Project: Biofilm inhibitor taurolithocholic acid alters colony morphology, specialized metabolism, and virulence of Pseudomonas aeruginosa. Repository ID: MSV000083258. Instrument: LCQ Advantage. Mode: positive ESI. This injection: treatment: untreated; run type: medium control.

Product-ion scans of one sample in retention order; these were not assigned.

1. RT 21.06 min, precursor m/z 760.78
strong (>30%): 298.52 300.57 430.73 504.70
medium (5-30%): 264.68 280.89 282.09 283.01 299.60 301.57 354.75 358.17 359.26 414.75 428.71 429.73 502.87 503.76 505.77 742.49 759.18 760.98

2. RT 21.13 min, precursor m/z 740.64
strong (>30%): 484.56 702.17 722.84
medium (5-30%): 581.73 718.52

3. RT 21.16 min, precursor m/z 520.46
strong (>30%): 394.62 407.64 464.54 477.44
medium (5-30%): 237.37 263.03 350.25 393.65 416.76 424.63 473.53 479.55 482.11 483.43 484.17 488.33 502.84 503.85 504.64 506.45

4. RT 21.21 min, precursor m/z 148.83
strong (>30%): 148.76
medium (5-30%): 116.45 130.73
weak (<5%): 105.78 119.61 120.58 131.48 134.46 146.98

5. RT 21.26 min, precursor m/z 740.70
strong (>30%): 516.71 582.21 596.86
medium (5-30%): 527.55 659.47

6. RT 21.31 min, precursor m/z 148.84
strong (>30%): 148.84
medium (5-30%): 116.50
weak (<5%): 103.08 104.85 120.64 130.45 131.91 133.92

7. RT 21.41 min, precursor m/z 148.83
strong (>30%): 148.84
medium (5-30%): 116.43 130.70
weak (<5%): 72.63 102.40 106.58 120.39 134.47 136.48

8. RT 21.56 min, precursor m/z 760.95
strong (>30%): 298.52 299.47 300.54 429.87 502.68 503.69 504.68 742.68
medium (5-30%): 280.97 282.80 301.46 355.83 356.74 358.26 359.40 360.45 428.69 430.73 431.79 505.73 743.61 761.06

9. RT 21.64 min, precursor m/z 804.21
strong (>30%): 412.95
medium (5-30%): 411.89 622.11 642.11 659.82 716.15 766.89 768.11 780.82 804.26
weak (<5%): 771.33

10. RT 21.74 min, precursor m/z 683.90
strong (>30%): 428.75 683.73
medium (5-30%): 354.58 358.47
weak (<5%): 284.56 297.72 298.47 357.49 444.77 460.20 665.91

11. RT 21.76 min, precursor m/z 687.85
strong (>30%): 429.86 430.73 431.73
medium (5-30%): 193.49 301.43 354.62 356.80 357.89 358.82 360.29 416.63 428.79 432.81 522.90 686.04 688.00
weak (<5%): 447.93

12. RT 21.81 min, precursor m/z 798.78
strong (>30%): 647.37 668.90 697.90 775.85
medium (5-30%): 553.13 728.42 779.59 789.69

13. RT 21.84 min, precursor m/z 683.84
strong (>30%): 428.71
medium (5-30%): 284.66 298.71 354.84 358.34 444.67 683.76
weak (<5%): 372.50 459.95 639.21 666.32

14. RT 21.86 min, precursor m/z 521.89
strong (>30%): 409.53 521.86
medium (5-30%): 221.61 239.94 349.20 364.71 365.77 395.51 410.31 465.85 503.67 513.08 515.00
weak (<5%): 271.02 296.47 298.29 333.71 350.95 351.62 352.91 420.55 448.92

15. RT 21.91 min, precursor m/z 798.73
strong (>30%): 581.19 781.21 798.58
medium (5-30%): 443.32 503.40 555.18 709.99

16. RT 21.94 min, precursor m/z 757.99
strong (>30%): 298.48 428.72 502.71
medium (5-30%): 264.62 266.82 280.80 294.78 297.70 354.64 358.52 372.55 414.62 740.46 757.99
weak (<5%): 268.60 282.44 284.46 302.37 344.56 444.83 446.29 518.57

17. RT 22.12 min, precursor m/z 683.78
strong (>30%): 428.71
medium (5-30%): 354.76 358.43 683.78
weak (<5%): 284.75 298.37 356.19 386.57 444.76 446.15 460.35 488.60

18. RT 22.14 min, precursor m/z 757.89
strong (>30%): 298.49 428.69 502.67
medium (5-30%): 266.63 280.87 282.53 297.79 354.67 358.48 740.39
weak (<5%): 238.99 294.75 296.63 312.41 414.81 444.74 488.66 757.91

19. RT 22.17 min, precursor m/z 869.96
strong (>30%): 665.37 718.07 741.40 811.18 827.52
medium (5-30%): 479.53 728.74 797.54
weak (<5%): 701.00

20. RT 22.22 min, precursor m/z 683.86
strong (>30%): 358.42 428.72
medium (5-30%): 298.38 354.72 444.74 684.16
weak (<5%): 224.74 268.72 284.56 340.87 446.70 460.16

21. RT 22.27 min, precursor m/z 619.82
strong (>30%): 514.15 613.39
medium (5-30%): 213.28 219.98 394.40 444.21 493.80 580.69 587.01 601.24 610.40 619.90

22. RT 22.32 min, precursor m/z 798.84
strong (>30%): 248.56 594.92 650.67 679.20 723.00 766.78 799.02
medium (5-30%): 318.67 710.44 797.24

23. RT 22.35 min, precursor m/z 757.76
strong (>30%): 298.36 428.74 502.66
medium (5-30%): 266.82 280.54 281.50 282.43 312.08 358.47 518.16 758.00
weak (<5%): 265.07 284.42 312.76 342.75 354.33 354.98 386.52 444.38 588.99 598.76 666.39

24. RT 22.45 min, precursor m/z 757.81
strong (>30%): 298.02 298.62 358.41 428.74 502.69
medium (5-30%): 264.86 266.66 268.86 280.82 312.40 344.10 354.87 372.30 414.82 740.36 748.52 758.13
weak (<5%): 220.78 282.28 460.77 518.91 704.91

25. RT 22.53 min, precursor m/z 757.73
strong (>30%): 298.41 502.58
medium (5-30%): 238.46 266.87 280.80 354.79 358.09 358.82 414.83 428.63 758.07
weak (<5%): 264.66 282.34 284.57 297.46 312.25 513.11 541.18 584.03 594.89 641.84 739.77

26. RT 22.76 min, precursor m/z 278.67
strong (>30%): 148.76 166.68 204.52
medium (5-30%): 200.71 202.56 203.25 223.20 250.71 259.78 260.78 278.95
weak (<5%): 167.83 176.79

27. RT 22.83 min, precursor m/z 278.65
strong (>30%): 204.52
medium (5-30%): 113.71 148.78 162.55 166.52 234.40 260.66 278.91
weak (<5%): 120.77 137.10 180.89 202.98 217.68 258.33 261.36

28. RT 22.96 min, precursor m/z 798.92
strong (>30%): 470.87 710.23 781.22 791.92
medium (5-30%): 573.05 684.26 751.46

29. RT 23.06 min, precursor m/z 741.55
strong (>30%): 323.69 373.98 395.97 626.21 729.23 739.20 741.77
medium (5-30%): 324.34 504.97 583.86 602.16 657.05 735.17

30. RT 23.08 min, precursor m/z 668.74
strong (>30%): 460.07 662.18
medium (5-30%): 208.62 250.89 281.87 401.75 442.66 651.22 656.94 659.57
weak (<5%): 503.29 653.56

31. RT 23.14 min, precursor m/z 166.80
strong (>30%): 148.78 166.88
medium (5-30%): 119.76 120.62 134.69 152.23
weak (<5%): 124.06 150.11

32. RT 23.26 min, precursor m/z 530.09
strong (>30%): 192.51 220.86 377.57 409.08 422.81 470.69 511.95 514.96 523.95 525.94 530.24
medium (5-30%): 229.09 260.32 279.52 374.45 375.99 403.82 455.75 466.90 468.56 469.27 485.45

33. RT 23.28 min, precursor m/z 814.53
strong (>30%): 368.07 445.67 600.41 807.75
medium (5-30%): 316.32 332.68 359.13 382.12 401.19 440.93 537.96 572.90 613.16 632.08 656.32 666.09 767.92 769.58 774.33 778.85 808.82 814.16

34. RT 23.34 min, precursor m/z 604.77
strong (>30%): 299.51 338.83 437.83 598.45 599.78
medium (5-30%): 220.71 236.26 265.03 269.70 293.68 357.78 361.35 427.02 504.81 507.74 515.73 521.16 522.46 588.73 592.50 595.18
weak (<5%): 250.76

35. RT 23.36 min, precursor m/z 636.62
strong (>30%): 256.20 312.84 367.14 402.20 469.93 617.78
medium (5-30%): 272.82 276.35 426.81 429.92 443.92 488.35 604.15
weak (<5%): 395.53

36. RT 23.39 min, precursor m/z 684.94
strong (>30%): 428.80 429.79
medium (5-30%): 354.78 355.67 358.48 359.46 444.58 680.24 684.78
weak (<5%): 284.45 372.45 397.95 428.00 445.59 461.16 632.20 636.50

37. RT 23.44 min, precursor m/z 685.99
strong (>30%): 428.74 429.77 430.79 685.82
medium (5-30%): 354.76 355.79 358.48 359.25 360.65 445.73 680.81
weak (<5%): 224.35 284.44 285.32 286.62 356.71 367.38 374.17 446.78 490.57 651.49 668.87

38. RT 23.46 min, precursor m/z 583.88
strong (>30%): 389.10 578.43
medium (5-30%): 168.47 264.61 313.09 315.69 330.62 407.76 423.82 427.41 437.26 441.09 450.91 492.11 538.41 544.15 572.20 572.88 577.47 579.35 580.53 583.63

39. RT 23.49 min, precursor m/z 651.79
strong (>30%): 196.82 356.44 378.37 506.30 647.57
medium (5-30%): 193.76 227.66 234.30 244.99 249.76 280.15 321.45 412.96 426.66 455.88 588.20 591.05 608.02 622.00 649.44
weak (<5%): 381.15 574.86

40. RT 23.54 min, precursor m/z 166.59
strong (>30%): 148.75 166.82
medium (5-30%): 104.76 120.10 120.97
weak (<5%): 96.47 108.64 110.76 134.35 147.70 151.31

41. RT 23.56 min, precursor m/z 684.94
strong (>30%): 428.75 429.80
medium (5-30%): 354.74 355.76 358.56 359.45 461.32 666.58 680.13 683.09 684.89
weak (<5%): 220.92 298.54 341.93 353.16 387.35 418.71 444.75 446.28 496.99 667.99 675.63

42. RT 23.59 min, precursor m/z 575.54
strong (>30%): 570.18
medium (5-30%): 287.38 353.42 363.26 375.39 392.75 397.25 398.91 423.45 518.89 528.36 565.64 569.05 571.00 575.25
weak (<5%): 317.29 339.23 348.14 351.62 382.86 469.95 475.34

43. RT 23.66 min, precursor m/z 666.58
strong (>30%): 227.54 312.46 365.33 370.48 549.45 623.14 660.97 666.24
medium (5-30%): 507.68 632.06 655.07 657.48 661.59
weak (<5%): 519.54

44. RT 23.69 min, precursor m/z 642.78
strong (>30%): 258.24 294.07 380.01 411.99 545.95 633.74 636.15
medium (5-30%): 227.90 279.07 306.42 358.32 385.90 440.59 461.73 528.87 537.76 605.74 617.93 619.12 625.14 637.15 642.97

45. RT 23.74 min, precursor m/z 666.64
strong (>30%): 250.28 309.59 338.53 459.57 470.39 649.36 660.00 661.41
medium (5-30%): 304.58 308.56 317.32 353.89 402.37 485.81 567.75 597.28 611.96 622.53 650.13 657.49 658.19
weak (<5%): 648.37

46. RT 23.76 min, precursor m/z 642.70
strong (>30%): 502.79 518.90 634.73 635.35 636.60
medium (5-30%): 263.93 282.02 317.66 511.44 638.65
weak (<5%): 292.45 306.79 340.77 383.42

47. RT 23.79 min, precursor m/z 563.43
strong (>30%): 264.13 299.55 303.72 327.78 352.65 359.89 366.90 386.13 389.82 394.91 396.63 499.71 554.94 555.89 557.08 559.16
medium (5-30%): 284.44 343.39 363.40 408.40 537.59 546.74

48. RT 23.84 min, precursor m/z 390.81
strong (>30%): 148.85 166.62 278.59
medium (5-30%): 260.39
weak (<5%): 112.35 162.90 165.93 180.57 259.31

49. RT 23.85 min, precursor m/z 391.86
strong (>30%): 148.86 260.34 278.64
medium (5-30%): 166.62 259.33
weak (<5%): 112.55 149.77 180.42 258.07 277.96

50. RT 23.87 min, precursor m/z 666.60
strong (>30%): 342.95 661.33 662.11
medium (5-30%): 229.93 278.68 314.10 320.99 334.87 367.98 419.83 424.87 448.75 487.35 518.99 528.28 530.02 647.52 663.49
weak (<5%): 301.45

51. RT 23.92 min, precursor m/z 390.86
strong (>30%): 148.86 166.64 278.68
medium (5-30%): 112.43 260.32 277.92
weak (<5%): 162.89 180.64 259.37

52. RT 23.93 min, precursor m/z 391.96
strong (>30%): 148.84 260.36 278.64
medium (5-30%): 112.57 166.65 259.34
weak (<5%): 258.50 279.65 390.20

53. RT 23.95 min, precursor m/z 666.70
strong (>30%): 283.77 313.71 354.18 371.17 372.72 379.43 500.98 621.26 639.58 661.58
medium (5-30%): 190.45 256.04 278.75 281.02 350.13 364.14 369.10 487.16 632.29 662.44
weak (<5%): 514.82

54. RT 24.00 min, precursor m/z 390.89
strong (>30%): 148.87 166.69 278.66
medium (5-30%): 112.59 260.33
weak (<5%): 162.84 166.07 180.61 259.14 277.88

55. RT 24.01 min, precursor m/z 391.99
strong (>30%): 148.87 260.37 278.62
medium (5-30%): 112.51 166.70 259.05
weak (<5%): 261.30 277.55 279.70

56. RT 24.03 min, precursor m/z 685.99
strong (>30%): 428.80 429.76 430.72 685.75
medium (5-30%): 298.37 354.78 355.75 356.87 358.61 359.71 372.51 444.81 445.92 446.84 461.63 680.73
weak (<5%): 284.74 286.44 360.52 667.80 676.61 683.97

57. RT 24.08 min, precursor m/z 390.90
strong (>30%): 148.83 166.62 260.38 278.66
medium (5-30%): 112.41
weak (<5%): 162.76 259.24

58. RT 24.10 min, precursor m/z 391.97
strong (>30%): 148.87 260.51 278.63
medium (5-30%): 166.69 259.17 259.86
weak (<5%): 112.52 180.56 277.78 279.66

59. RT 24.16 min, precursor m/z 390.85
strong (>30%): 148.86 166.67 278.59
medium (5-30%): 259.75 260.48
weak (<5%): 112.12 148.09 180.61

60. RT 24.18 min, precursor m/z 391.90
strong (>30%): 148.87 166.64 260.41 278.58
medium (5-30%): 112.60
weak (<5%): 111.81 149.82 162.95 258.09 259.42 279.55 390.17

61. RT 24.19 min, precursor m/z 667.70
strong (>30%): 295.22 386.11 394.16 396.89 481.37 635.43 658.90 661.11 662.58
medium (5-30%): 238.86 241.08 301.14 314.32 328.99 329.71 333.34 377.72 593.38 616.96 637.12 646.85 661.88

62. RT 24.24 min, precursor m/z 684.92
strong (>30%): 428.78 429.73
medium (5-30%): 354.62 357.89 359.23 371.87 415.64 684.76
weak (<5%): 355.83 370.77 414.86 444.87 445.57 489.89 567.69 586.64 650.68 665.90 666.56

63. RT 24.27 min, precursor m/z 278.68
strong (>30%): 204.51
medium (5-30%): 136.44 148.79 166.57 261.59 278.96
weak (<5%): 142.66 188.69 202.42 203.46 208.15 209.77 242.45 246.52 250.55 259.66 260.85
